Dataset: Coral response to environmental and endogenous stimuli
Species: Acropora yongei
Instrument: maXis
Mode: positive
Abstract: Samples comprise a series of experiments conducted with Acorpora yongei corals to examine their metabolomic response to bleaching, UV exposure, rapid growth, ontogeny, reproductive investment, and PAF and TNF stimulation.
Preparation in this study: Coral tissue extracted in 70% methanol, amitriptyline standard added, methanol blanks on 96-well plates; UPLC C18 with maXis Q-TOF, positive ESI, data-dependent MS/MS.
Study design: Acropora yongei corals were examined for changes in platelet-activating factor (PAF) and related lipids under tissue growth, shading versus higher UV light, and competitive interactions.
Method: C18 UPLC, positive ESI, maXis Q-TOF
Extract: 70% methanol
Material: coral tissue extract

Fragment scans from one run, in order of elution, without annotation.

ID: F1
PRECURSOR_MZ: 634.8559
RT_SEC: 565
[67.999,6]
[139.073,5]
[150.130,5]
[158.963,14]
[159.966,6]
[172.115,6]
[200.956,6]
[213.166,5]
[226.952,100]
[227.086,5]
[228.957,11]
[262.190,5]
[265.108,8]
[289.155,5]
[294.165,5]
[294.938,14]
[307.128,6]
[361.195,6]
[362.926,10]
[363.924,5]
[401.299,6]
[430.929,7]
[469.288,5]
[498.897,5]
[529.166,6]
[575.348,5]
[576.332,5]
[604.337,7]
END

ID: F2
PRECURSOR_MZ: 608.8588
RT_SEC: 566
[135.001,17]
[137.048,15]
[158.965,19]
[165.086,24]
[200.952,100]
[201.959,17]
[202.958,27]
[265.959,33]
[268.945,18]
[291.199,15]
[294.940,19]
[311.932,18]
[336.928,91]
[337.930,16]
[362.925,21]
[363.168,14]
[393.321,18]
[395.167,16]
[402.979,16]
[404.911,73]
[405.914,13]
[428.907,18]
[430.913,16]
[447.899,31]
[472.899,15]
[588.667,35]
[606.437,14]
[606.888,19]
END

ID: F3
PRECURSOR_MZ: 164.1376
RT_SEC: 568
[91.054,10]
[93.070,9]
[106.070,8]
[107.048,11]
[107.067,6]
[107.092,8]
[116.055,6]
[117.067,4]
[117.976,8]
[120.081,27]
[120.099,7]
[121.087,7]
[122.057,10]
[122.101,13]
[134.097,75]
[135.105,100]
[136.107,5]
[146.078,15]
[148.112,19]
[149.118,16]
[150.118,7]
END

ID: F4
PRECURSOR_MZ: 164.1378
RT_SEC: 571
[91.055,10]
[94.070,11]
[105.064,7]
[107.073,7]
[108.081,9]
[116.987,4]
[119.072,8]
[120.082,18]
[121.091,20]
[122.105,13]
[128.965,7]
[131.069,8]
[133.086,9]
[134.096,73]
[135.105,100]
[136.106,31]
[136.127,12]
[137.942,6]
[145.088,8]
[147.095,9]
[148.111,36]
[149.122,11]
[150.128,19]
[162.128,9]
END

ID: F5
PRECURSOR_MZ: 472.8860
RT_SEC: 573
[158.968,9]
[200.952,100]
[202.958,9]
[226.947,8]
[230.940,9]
[233.122,9]
[240.966,4]
[250.112,13]
[265.956,8]
[270.972,6]
[284.768,13]
[291.188,4]
[295.110,7]
[321.861,9]
[336.918,8]
[363.160,11]
[364.177,9]
[378.914,11]
[406.300,11]
[413.270,14]
[420.290,6]
[470.386,11]
[471.370,7]
END

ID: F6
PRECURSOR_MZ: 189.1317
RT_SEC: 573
[134.095,40]
[135.098,14]
[146.097,10]
[148.112,10]
[149.117,100]
[149.143,12]
[151.065,6]
[159.086,16]
[172.101,14]
[173.097,12]
[174.116,10]
END

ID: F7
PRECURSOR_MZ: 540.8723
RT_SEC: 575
[124.046,8]
[132.965,10]
[134.999,7]
[158.965,13]
[177.092,7]
[200.952,100]
[226.953,39]
[228.958,10]
[235.133,9]
[260.090,8]
[261.118,10]
[265.964,7]
[266.958,9]
[284.987,12]
[291.903,11]
[310.938,9]
[336.928,21]
[381.131,9]
[409.215,8]
[426.158,11]
[466.244,13]
[475.156,9]
[479.378,9]
[483.338,9]
[489.809,18]
[523.299,11]
[524.237,11]
[538.444,12]
END

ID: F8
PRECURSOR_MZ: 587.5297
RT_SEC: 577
[180.130,54]
[226.950,100]
[242.939,57]
[291.111,77]
[294.938,72]
[300.965,59]
[315.948,74]
[318.863,47]
[320.254,73]
[336.925,65]
[337.928,49]
[343.228,70]
[362.918,51]
[383.274,78]
[430.921,59]
[448.940,68]
[467.126,61]
[469.921,57]
[503.356,64]
[519.268,47]
[525.450,50]
[529.655,77]
[537.825,69]
[545.863,58]
[553.627,49]
[580.362,50]
[585.426,53]
[585.536,61]
END

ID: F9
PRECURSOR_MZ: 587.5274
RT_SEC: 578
[158.958,29]
[200.946,73]
[218.925,35]
[226.952,100]
[244.922,30]
[249.169,35]
[265.961,24]
[289.158,24]
[306.205,24]
[336.923,53]
[337.295,21]
[339.873,25]
[341.159,30]
[366.902,21]
[377.313,23]
[404.846,21]
[404.906,30]
[430.904,39]
[456.834,36]
[472.924,48]
[502.254,39]
[518.348,39]
[519.259,41]
[527.454,21]
[553.379,31]
[577.905,49]
[584.413,34]
[585.387,36]
END

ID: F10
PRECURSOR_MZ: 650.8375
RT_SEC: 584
[174.956,21]
[226.951,100]
[242.935,25]
[243.936,18]
[251.127,18]
[279.121,15]
[293.963,19]
[294.934,20]
[311.928,15]
[336.927,26]
[362.930,15]
[375.953,16]
[378.892,18]
[378.923,34]
[379.919,22]
[380.912,18]
[430.912,15]
[434.883,16]
[440.224,18]
[446.910,28]
[447.900,19]
[447.965,16]
[448.867,22]
[504.303,18]
[514.873,16]
[634.888,17]
[646.939,16]
[648.418,26]
END

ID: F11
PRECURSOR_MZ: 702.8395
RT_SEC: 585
[158.963,22]
[162.943,5]
[226.951,100]
[228.963,5]
[229.241,6]
[242.936,7]
[249.151,5]
[294.936,17]
[295.101,9]
[318.849,6]
[329.166,5]
[362.929,26]
[388.886,7]
[393.292,7]
[430.240,5]
[430.911,14]
[435.328,5]
[481.359,4]
[500.878,5]
[516.927,5]
[557.366,4]
[563.859,6]
[569.811,5]
[570.874,4]
[634.554,6]
[634.877,6]
[635.422,5]
[700.809,7]
END

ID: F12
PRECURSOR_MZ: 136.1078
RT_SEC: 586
[91.055,5]
[92.059,3]
[93.075,7]
[94.068,7]
[95.072,6]
[104.049,6]
[105.059,7]
[106.064,13]
[107.071,4]
[108.080,11]
[117.059,5]
[118.073,7]
[119.076,5]
[120.082,37]
[121.088,100]
[122.090,12]
[124.083,6]
[133.884,6]
[134.095,20]
[134.119,5]
[136.112,33]
END

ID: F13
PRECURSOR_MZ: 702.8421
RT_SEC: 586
[158.965,10]
[197.968,6]
[200.942,7]
[226.951,100]
[227.011,6]
[227.957,8]
[265.963,7]
[294.940,9]
[302.210,7]
[336.928,7]
[338.177,6]
[362.350,7]
[362.925,21]
[363.926,7]
[375.317,8]
[379.888,6]
[430.915,16]
[431.901,6]
[433.026,6]
[496.983,7]
[498.911,7]
[536.336,8]
[566.911,6]
[567.817,7]
[570.875,6]
[619.455,6]
[633.807,6]
[654.322,7]
END

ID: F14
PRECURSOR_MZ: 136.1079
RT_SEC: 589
[91.054,6]
[93.058,6]
[94.054,3]
[94.073,4]
[95.072,4]
[95.085,6]
[104.051,7]
[105.061,9]
[106.064,33]
[107.071,6]
[108.082,4]
[118.062,6]
[119.075,5]
[120.080,41]
[120.970,3]
[121.088,100]
[122.091,11]
[123.074,5]
[124.079,7]
[132.016,2]
[134.096,14]
[134.162,2]
END

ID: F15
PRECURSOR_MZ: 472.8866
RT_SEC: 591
[129.984,19]
[135.001,10]
[197.977,10]
[200.951,100]
[201.950,9]
[216.915,8]
[226.952,42]
[242.942,9]
[265.959,19]
[266.974,11]
[270.969,10]
[310.924,9]
[315.174,8]
[336.921,7]
[336.948,9]
[338.935,7]
[354.962,11]
[362.926,8]
[378.919,7]
[383.173,11]
[391.220,8]
[407.280,9]
[418.856,8]
[426.783,8]
[430.276,7]
[444.880,10]
[466.863,7]
[471.344,19]
END

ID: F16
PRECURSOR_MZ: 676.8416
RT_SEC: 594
[158.964,26]
[200.956,13]
[226.958,38]
[228.955,11]
[242.927,15]
[243.939,15]
[265.966,13]
[266.962,13]
[268.930,14]
[270.973,13]
[336.927,81]
[337.934,11]
[357.149,16]
[365.292,14]
[401.942,18]
[404.917,100]
[406.933,16]
[409.317,13]
[455.165,12]
[472.904,37]
[473.914,11]
[478.839,11]
[539.263,14]
[540.880,12]
[558.354,12]
[582.869,11]
[583.854,11]
[650.886,14]
END

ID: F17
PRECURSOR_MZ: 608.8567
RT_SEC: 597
[140.032,7]
[158.966,7]
[174.956,7]
[197.977,7]
[200.952,100]
[202.947,9]
[221.974,8]
[226.953,37]
[228.954,9]
[243.935,9]
[265.956,10]
[270.976,8]
[271.021,8]
[303.116,8]
[306.978,7]
[310.922,18]
[325.320,8]
[333.882,7]
[336.802,8]
[336.929,22]
[344.194,10]
[379.922,9]
[388.844,7]
[451.240,11]
[517.451,8]
[541.597,9]
[549.252,9]
[573.868,8]
END

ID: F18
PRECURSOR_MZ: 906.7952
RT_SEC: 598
[158.964,11]
[226.952,95]
[232.895,11]
[294.945,35]
[339.917,10]
[362.924,100]
[363.933,11]
[367.077,11]
[368.375,14]
[378.903,17]
[393.289,11]
[401.940,13]
[404.918,11]
[430.911,80]
[432.928,12]
[442.884,14]
[498.908,49]
[498.992,13]
[499.910,13]
[563.825,11]
[566.889,25]
[567.872,11]
[568.874,10]
[609.803,11]
[634.877,26]
[636.891,11]
[771.854,13]
[829.802,12]
END

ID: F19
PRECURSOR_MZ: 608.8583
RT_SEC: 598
[129.986,9]
[158.961,7]
[177.052,7]
[197.980,11]
[200.951,100]
[226.951,14]
[243.942,6]
[265.925,9]
[265.958,15]
[266.965,9]
[268.937,9]
[269.867,6]
[279.108,8]
[300.996,8]
[305.161,6]
[318.866,7]
[330.235,10]
[336.925,15]
[337.924,7]
[378.918,7]
[406.738,7]
[425.879,8]
[430.925,8]
[453.170,7]
[456.838,6]
[600.687,10]
[605.388,11]
[605.432,9]
END

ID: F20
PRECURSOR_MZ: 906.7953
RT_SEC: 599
[158.963,18]
[226.951,90]
[227.961,19]
[294.934,23]
[296.940,16]
[362.925,90]
[363.924,18]
[364.921,14]
[402.943,17]
[428.903,12]
[429.336,15]
[430.915,100]
[431.268,12]
[431.922,22]
[432.913,14]
[456.830,13]
[498.904,73]
[499.914,26]
[516.895,13]
[568.920,15]
[631.830,13]
[634.887,27]
[636.892,13]
[702.864,24]
[703.857,12]
[745.827,14]
[810.891,12]
[818.633,12]
END

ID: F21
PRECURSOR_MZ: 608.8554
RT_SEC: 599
[132.983,10]
[158.968,13]
[197.974,10]
[200.952,82]
[226.952,32]
[232.899,8]
[243.946,8]
[244.919,7]
[256.731,7]
[265.962,26]
[268.942,7]
[270.980,8]
[277.227,8]
[311.936,7]
[331.154,7]
[336.927,100]
[338.939,9]
[350.157,7]
[362.927,8]
[404.912,38]
[472.898,24]
[476.307,7]
[495.853,10]
[541.849,11]
[545.905,8]
[565.226,7]
[582.897,7]
[606.442,8]
END

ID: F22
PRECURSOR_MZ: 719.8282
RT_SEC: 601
[158.963,24]
[200.954,21]
[226.951,100]
[237.115,20]
[240.939,19]
[242.920,28]
[243.939,31]
[310.931,17]
[311.929,28]
[320.863,13]
[332.910,18]
[336.135,13]
[362.923,15]
[363.931,16]
[366.906,14]
[378.920,15]
[379.914,17]
[391.319,13]
[405.328,15]
[413.267,12]
[430.915,17]
[446.890,26]
[469.922,20]
[530.820,15]
[537.932,16]
[540.875,14]
[541.802,15]
[645.388,13]
END

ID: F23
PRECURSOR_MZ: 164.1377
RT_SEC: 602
[92.058,9]
[97.087,6]
[105.057,6]
[106.069,10]
[107.088,8]
[108.076,9]
[119.070,5]
[119.087,8]
[120.082,24]
[121.089,15]
[132.078,10]
[133.089,6]
[133.852,7]
[134.011,5]
[134.095,77]
[134.177,3]
[135.104,100]
[135.154,5]
[136.076,7]
[136.108,18]
[147.090,8]
[148.114,41]
[149.122,13]
[150.123,9]
[150.140,4]
END

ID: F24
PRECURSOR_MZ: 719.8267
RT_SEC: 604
[98.096,26]
[135.113,18]
[174.954,18]
[176.942,20]
[226.953,100]
[243.946,34]
[245.949,18]
[262.998,24]
[264.177,22]
[265.962,37]
[268.934,18]
[310.927,33]
[311.928,36]
[312.957,17]
[338.925,21]
[348.273,18]
[378.914,23]
[379.925,21]
[388.864,26]
[404.919,22]
[439.154,19]
[447.901,25]
[456.858,18]
[472.905,17]
[495.904,16]
[608.893,33]
[609.350,23]
[716.434,20]
END

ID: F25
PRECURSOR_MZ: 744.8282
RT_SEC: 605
[129.990,30]
[200.953,88]
[218.096,23]
[226.953,77]
[265.961,15]
[268.944,24]
[270.970,18]
[274.886,20]
[277.903,20]
[294.944,18]
[309.001,22]
[336.928,100]
[337.011,26]
[337.941,19]
[361.192,18]
[362.936,15]
[371.189,15]
[378.935,19]
[404.920,49]
[418.918,18]
[430.903,15]
[472.901,52]
[513.413,18]
[540.900,26]
[650.886,16]
[678.976,18]
[724.852,16]
[741.589,15]
END

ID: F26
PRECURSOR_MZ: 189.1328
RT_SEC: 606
[117.072,7]
[120.987,10]
[130.967,11]
[134.097,100]
[135.104,19]
[135.986,10]
[148.113,9]
[149.121,46]
[150.123,13]
[156.084,11]
[159.110,15]
[160.115,12]
[171.093,12]
[172.106,11]
[173.106,13]
[174.122,13]
[175.132,15]
END

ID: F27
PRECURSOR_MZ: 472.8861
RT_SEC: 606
[129.985,32]
[132.995,19]
[135.006,16]
[158.969,10]
[175.062,10]
[197.979,39]
[198.984,13]
[200.952,100]
[201.959,13]
[202.962,14]
[202.996,15]
[224.891,9]
[226.951,44]
[265.959,8]
[268.024,10]
[270.974,14]
[271.990,12]
[337.937,13]
[339.163,11]
[380.872,10]
[380.949,17]
[385.187,11]
[441.333,10]
[470.349,20]
[470.359,30]
[471.299,11]
[471.334,17]
[471.370,16]
END

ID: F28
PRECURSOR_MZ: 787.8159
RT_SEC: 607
[184.073,16]
[200.954,18]
[226.953,100]
[262.946,15]
[265.958,25]
[310.924,42]
[311.928,16]
[336.926,26]
[350.937,15]
[352.886,17]
[353.922,15]
[362.927,21]
[379.913,29]
[380.905,16]
[412.884,17]
[420.881,18]
[421.906,18]
[430.917,24]
[446.904,28]
[447.905,23]
[469.384,16]
[472.896,16]
[472.931,15]
[582.865,16]
[587.322,15]
[633.303,18]
[666.838,15]
[785.633,16]
END

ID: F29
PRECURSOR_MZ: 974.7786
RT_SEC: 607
[129.987,10]
[159.975,10]
[200.951,11]
[226.952,37]
[294.941,17]
[362.929,46]
[363.913,10]
[421.923,10]
[430.770,10]
[430.919,100]
[498.901,46]
[499.918,14]
[566.890,43]
[566.946,9]
[573.872,10]
[613.222,10]
[634.874,35]
[635.883,13]
[636.904,11]
[650.893,10]
[660.836,11]
[676.861,11]
[702.719,10]
[702.879,14]
[728.528,13]
[741.894,11]
[802.765,9]
[838.850,9]
END

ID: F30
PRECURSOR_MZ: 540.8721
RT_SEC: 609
[106.962,11]
[129.989,8]
[158.966,16]
[197.973,9]
[200.952,100]
[200.982,21]
[202.973,6]
[203.069,15]
[207.059,6]
[209.089,7]
[226.952,12]
[249.154,7]
[252.872,13]
[265.963,8]
[269.083,13]
[270.970,10]
[355.222,10]
[371.158,5]
[378.924,6]
[472.242,8]
[484.254,6]
[493.322,12]
[495.428,5]
[511.386,7]
[523.250,11]
[531.898,7]
[538.611,8]
[539.240,11]
END

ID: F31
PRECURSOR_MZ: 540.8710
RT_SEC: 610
[129.986,30]
[132.988,19]
[135.006,16]
[138.031,16]
[150.125,10]
[158.964,11]
[181.085,13]
[197.974,14]
[198.983,10]
[200.950,100]
[201.868,10]
[201.954,18]
[226.951,18]
[242.933,14]
[252.881,20]
[269.073,18]
[270.973,12]
[275.880,10]
[279.132,18]
[279.225,18]
[280.894,18]
[298.915,12]
[334.964,12]
[390.257,17]
[447.904,14]
[484.428,18]
[538.604,12]
[539.264,17]
END

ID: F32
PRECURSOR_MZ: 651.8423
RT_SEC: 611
[106.974,18]
[133.981,15]
[158.965,27]
[174.938,18]
[175.070,14]
[218.922,19]
[226.953,100]
[227.953,38]
[228.953,18]
[243.914,16]
[243.939,16]
[244.925,19]
[268.930,17]
[308.260,17]
[320.860,15]
[336.932,24]
[362.927,25]
[362.956,15]
[380.921,14]
[383.169,18]
[391.339,21]
[420.884,16]
[435.390,14]
[441.340,19]
[443.350,15]
[498.915,14]
[556.765,19]
[568.828,18]
END

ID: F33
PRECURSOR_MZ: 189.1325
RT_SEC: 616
[107.081,7]
[118.062,18]
[122.091,16]
[134.096,100]
[135.100,18]
[146.094,19]
[148.119,23]
[149.119,51]
[150.125,16]
[158.085,21]
[160.109,11]
[161.121,16]
[173.081,18]
[174.124,14]
END

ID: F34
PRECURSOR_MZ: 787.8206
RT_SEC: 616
[158.964,26]
[174.952,22]
[197.959,20]
[200.941,19]
[217.924,21]
[226.954,100]
[227.961,17]
[242.924,30]
[242.947,18]
[243.937,20]
[265.960,18]
[294.936,33]
[310.937,17]
[311.923,18]
[314.972,21]
[336.937,22]
[362.921,20]
[363.926,23]
[363.994,17]
[378.917,31]
[380.928,16]
[404.909,21]
[413.261,20]
[430.919,31]
[446.885,19]
[447.933,22]
[600.878,21]
[742.897,17]
END

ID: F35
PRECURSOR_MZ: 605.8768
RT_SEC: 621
[128.952,15]
[129.986,21]
[135.006,19]
[158.962,45]
[197.974,30]
[198.957,22]
[200.952,100]
[226.951,84]
[232.061,16]
[243.933,20]
[263.194,19]
[264.934,20]
[265.960,98]
[268.926,16]
[269.975,15]
[297.324,15]
[313.876,23]
[331.078,16]
[336.933,27]
[337.926,16]
[368.884,20]
[378.916,17]
[393.306,21]
[430.909,17]
[435.901,15]
[446.898,17]
[469.111,16]
[472.904,16]
END

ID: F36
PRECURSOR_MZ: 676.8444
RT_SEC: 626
[135.008,19]
[158.964,14]
[200.956,38]
[226.949,71]
[265.959,21]
[266.959,16]
[268.946,17]
[270.975,29]
[276.929,15]
[279.202,15]
[320.268,16]
[334.961,18]
[336.928,58]
[375.916,14]
[404.914,100]
[405.905,19]
[406.924,18]
[422.887,16]
[430.909,23]
[437.278,16]
[447.904,17]
[472.903,14]
[474.931,16]
[540.901,30]
[568.904,17]
[604.137,19]
[609.908,15]
[636.436,14]
END

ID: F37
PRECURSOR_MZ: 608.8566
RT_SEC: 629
[129.984,10]
[158.961,13]
[200.951,100]
[201.956,10]
[215.987,12]
[221.968,9]
[226.954,37]
[227.962,12]
[236.135,12]
[243.939,15]
[249.150,11]
[255.228,11]
[265.963,8]
[268.944,13]
[283.259,13]
[311.942,13]
[313.935,14]
[329.248,10]
[336.925,37]
[362.923,11]
[378.906,14]
[399.892,12]
[413.274,15]
[446.905,20]
[447.907,11]
[489.861,10]
[506.330,12]
[605.429,11]
END

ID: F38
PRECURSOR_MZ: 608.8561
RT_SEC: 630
[129.989,13]
[158.963,13]
[197.970,11]
[200.952,58]
[205.078,14]
[226.953,23]
[228.957,13]
[236.134,13]
[242.921,17]
[251.130,12]
[256.115,13]
[265.961,44]
[266.961,11]
[266.990,11]
[294.929,13]
[336.925,100]
[337.920,16]
[404.914,37]
[405.919,15]
[407.946,12]
[443.922,12]
[451.865,11]
[469.334,12]
[469.920,13]
[498.887,12]
[537.935,11]
[605.436,12]
[606.396,11]
END

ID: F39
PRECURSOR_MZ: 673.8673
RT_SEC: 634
[129.989,22]
[153.058,20]
[158.968,18]
[200.953,100]
[201.959,13]
[226.951,41]
[227.951,12]
[249.139,14]
[265.963,76]
[266.969,23]
[294.934,12]
[311.149,16]
[333.913,16]
[336.929,31]
[337.165,14]
[401.937,17]
[407.213,14]
[469.151,15]
[508.941,18]
[514.934,13]
[572.848,18]
[592.823,20]
[600.542,16]
[601.567,14]
[605.478,12]
[607.522,15]
[641.472,17]
[671.504,28]
END

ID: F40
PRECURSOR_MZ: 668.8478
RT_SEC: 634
[158.967,17]
[159.967,16]
[200.957,22]
[209.875,19]
[226.951,100]
[243.936,15]
[244.923,16]
[263.162,20]
[336.935,13]
[362.929,35]
[393.287,14]
[394.882,31]
[396.875,18]
[400.909,15]
[405.917,15]
[430.912,51]
[431.935,29]
[463.795,14]
[464.880,16]
[498.901,33]
[566.951,18]
[573.847,14]
[598.857,14]
[609.403,13]
[634.896,20]
[635.874,14]
[638.849,29]
[666.629,14]
END

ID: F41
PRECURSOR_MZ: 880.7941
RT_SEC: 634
[226.953,100]
[232.884,23]
[265.965,22]
[270.983,16]
[336.912,16]
[362.922,18]
[401.958,16]
[406.953,15]
[430.922,38]
[431.017,28]
[434.893,20]
[469.930,43]
[471.927,24]
[472.903,34]
[485.183,16]
[537.929,16]
[540.877,30]
[542.925,17]
[557.889,20]
[595.870,16]
[605.889,37]
[608.875,30]
[609.864,18]
[634.889,18]
[651.865,15]
[741.899,18]
[744.869,16]
[787.824,20]
END

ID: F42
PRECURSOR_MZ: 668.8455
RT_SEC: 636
[158.966,27]
[200.955,11]
[226.951,100]
[242.917,16]
[259.917,12]
[311.138,12]
[322.208,11]
[327.899,14]
[362.924,33]
[364.926,11]
[366.395,11]
[378.911,12]
[393.297,12]
[394.874,12]
[396.888,14]
[404.909,12]
[430.910,47]
[439.210,15]
[462.872,15]
[490.905,15]
[498.902,12]
[566.884,29]
[572.744,12]
[597.083,13]
[603.172,14]
[634.875,16]
[637.881,12]
[665.480,13]
END

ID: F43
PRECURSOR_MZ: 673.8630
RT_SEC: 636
[135.001,18]
[158.967,27]
[191.065,13]
[200.949,100]
[216.927,16]
[226.952,45]
[227.955,31]
[230.980,14]
[254.951,12]
[259.163,16]
[265.957,44]
[266.143,14]
[266.961,16]
[268.942,13]
[310.938,12]
[335.255,15]
[336.927,62]
[368.860,20]
[379.915,15]
[380.951,13]
[404.927,22]
[429.208,15]
[490.866,14]
[508.410,13]
[511.911,15]
[557.534,16]
[558.794,13]
[605.520,12]
END

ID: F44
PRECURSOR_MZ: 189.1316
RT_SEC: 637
[108.901,6]
[117.057,23]
[121.087,12]
[134.097,100]
[135.103,10]
[136.157,6]
[148.112,7]
[149.118,38]
[150.121,10]
[160.113,13]
[161.108,8]
[174.112,15]
[189.131,12]
END

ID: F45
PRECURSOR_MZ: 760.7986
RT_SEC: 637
[158.962,16]
[200.956,24]
[216.925,38]
[218.914,17]
[226.952,100]
[242.926,18]
[246.075,16]
[248.193,14]
[265.967,14]
[270.984,15]
[294.931,15]
[308.196,15]
[336.931,33]
[351.211,17]
[352.893,25]
[354.900,16]
[359.226,14]
[362.921,20]
[387.226,17]
[404.912,14]
[405.911,14]
[423.097,15]
[430.917,18]
[461.366,14]
[472.896,15]
[498.900,24]
[608.888,20]
[758.701,16]
END

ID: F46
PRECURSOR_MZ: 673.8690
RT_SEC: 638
[90.974,14]
[129.989,14]
[146.928,12]
[158.961,55]
[174.943,18]
[200.951,100]
[226.950,83]
[245.086,17]
[265.962,97]
[266.964,23]
[268.940,14]
[294.939,12]
[333.133,13]
[336.925,39]
[362.930,21]
[375.162,17]
[393.293,13]
[401.940,14]
[404.920,11]
[407.187,14]
[418.371,14]
[431.899,16]
[441.929,22]
[442.841,13]
[445.357,12]
[447.915,18]
[472.912,16]
[626.476,15]
END

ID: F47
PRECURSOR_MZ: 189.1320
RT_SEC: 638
[106.074,15]
[121.966,11]
[122.096,15]
[132.080,14]
[134.098,100]
[135.100,35]
[146.091,11]
[148.120,18]
[149.121,61]
[149.143,10]
[150.120,11]
[151.082,11]
[160.110,12]
[170.099,12]
[172.112,10]
[173.109,11]
[174.123,8]
END

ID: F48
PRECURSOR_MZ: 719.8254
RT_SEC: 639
[158.961,29]
[204.048,14]
[226.950,100]
[227.956,13]
[242.925,26]
[243.945,24]
[265.954,14]
[269.131,11]
[291.861,14]
[294.937,12]
[298.924,11]
[310.923,13]
[311.931,12]
[312.842,16]
[336.925,14]
[372.957,10]
[377.320,14]
[378.915,21]
[380.971,12]
[420.873,13]
[446.892,11]
[472.919,14]
[540.887,21]
[598.854,11]
[603.401,12]
[608.859,15]
[673.023,15]
[717.506,15]
END

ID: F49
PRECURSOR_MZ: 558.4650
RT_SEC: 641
[90.976,36]
[150.125,28]
[158.966,38]
[196.070,37]
[216.920,100]
[217.010,48]
[226.757,37]
[226.954,84]
[228.969,51]
[269.165,22]
[293.187,28]
[298.923,43]
[310.925,33]
[312.366,19]
[316.197,37]
[326.899,25]
[402.852,36]
[405.177,24]
[408.770,24]
[420.877,26]
[427.348,31]
[435.882,33]
[463.993,24]
[473.186,33]
[488.446,22]
[550.707,19]
[552.754,21]
[556.447,29]
END

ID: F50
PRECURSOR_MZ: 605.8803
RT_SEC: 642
[129.986,15]
[132.983,11]
[158.964,36]
[175.951,13]
[181.088,11]
[197.974,12]
[200.953,100]
[200.991,11]
[226.952,27]
[239.965,10]
[242.930,13]
[243.942,21]
[249.152,10]
[264.938,11]
[265.964,32]
[267.972,11]
[293.204,14]
[323.046,14]
[336.928,30]
[345.219,14]
[366.896,11]
[468.023,13]
[470.433,14]
[523.142,11]
[525.434,11]
[530.377,11]
[571.885,11]
[603.405,12]
END

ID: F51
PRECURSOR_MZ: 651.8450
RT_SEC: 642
[158.964,10]
[174.936,10]
[200.950,16]
[206.979,16]
[226.951,100]
[232.896,12]
[242.922,12]
[243.941,37]
[264.921,10]
[265.959,20]
[291.082,12]
[311.919,23]
[333.957,10]
[360.954,11]
[361.197,11]
[362.926,24]
[366.911,12]
[376.940,11]
[378.909,11]
[379.909,14]
[381.070,11]
[385.242,15]
[447.901,12]
[449.288,14]
[462.883,12]
[530.854,11]
[595.506,13]
[649.497,14]
END
